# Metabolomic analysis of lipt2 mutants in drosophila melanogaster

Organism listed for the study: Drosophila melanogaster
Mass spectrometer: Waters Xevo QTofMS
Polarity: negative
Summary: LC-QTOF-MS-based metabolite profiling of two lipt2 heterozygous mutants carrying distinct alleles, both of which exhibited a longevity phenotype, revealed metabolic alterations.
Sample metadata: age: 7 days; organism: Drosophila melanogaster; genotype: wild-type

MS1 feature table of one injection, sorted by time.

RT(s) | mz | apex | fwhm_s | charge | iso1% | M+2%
108 | 119.037 | 2.8e1 | 27 | - | - | -
112 | 118.920 | 2.7e1 | 14 | - | - | -
112 | 142.976 | 1.8e1 | 15 | - | - | -
119 | 119.034 | 2.5e1 | 13 | - | - | -
124 | 118.921 | 1.8e1 | 6 | - | - | -
127 | 202.989 | 3.2e1 | 22 | - | - | -
127 | 112.987 | 1.9e1 | 41 | - | - | -
131 | 142.975 | 1.9e1 | 27 | - | - | -
132 | 217.004 | 8.8e1 | 45 | 1 | 9 | -
133 | 118.920 | 1.9e1 | 8 | - | - | -
136 | 240.970 | 1.7e1 | 10 | - | - | -
142 | 87.009 | 4.2e1 | 7 | - | - | -
142 | 328.061 | 3.0e1 | 8 | - | - | -
143 | 344.032 | 1.7e1 | 7 | - | - | -
143 | 306.079 | 3.2e2 | 9 | 1 | 16 | -
144 | 354.064 | 2.1e1 | 14 | - | - | -
146 | 202.993 | 2.2e1 | 4 | - | - | -
154 | 119.036 | 2.5e1 | 18 | - | - | -
154 | 202.988 | 2.8e1 | 16 | - | - | -
157 | 118.919 | 1.7e1 | 10 | - | - | -
159 | 112.988 | 2.0e1 | 11 | - | - | -
165 | 119.034 | 2.4e1 | 7 | - | - | -
166 | 147.066 | 5.6e2 | 6 | 1 | 8 | -
173 | 203.083 | 2.2e1 | 4 | - | - | -
173 | 119.036 | 2.3e1 | 11 | - | - | -
175 | 202.991 | 3.4e1 | 8 | - | - | -
181 | 202.987 | 2.8e1 | 4 | - | - | -
182 | 421.076 | 2.7e1 | 6 | - | - | -
183 | 142.976 | 2.6e1 | 10 | - | - | -
189 | 142.974 | 1.6e1 | 6 | - | - | -
189 | 260.034 | 6.7e1 | 5 | - | - | -
191 | 202.986 | 2.3e1 | 7 | - | - | -
201 | 217.004 | 9.8e1 | 34 | 1 | 8 | -
204 | 119.034 | 3.6e1 | 34 | - | - | -
204 | 118.923 | 2.1e1 | 4 | - | - | -
205 | 117.019 | 6.0e2 | 5 | 1 | 6 | -
205 | 73.029 | 7.7e1 | 6 | - | - | -
206 | 99.005 | 2.0e1 | 4 | - | - | -
215 | 142.974 | 2.1e1 | 19 | - | - | -
218 | 347.040 | 3.5e1 | 5 | - | - | -
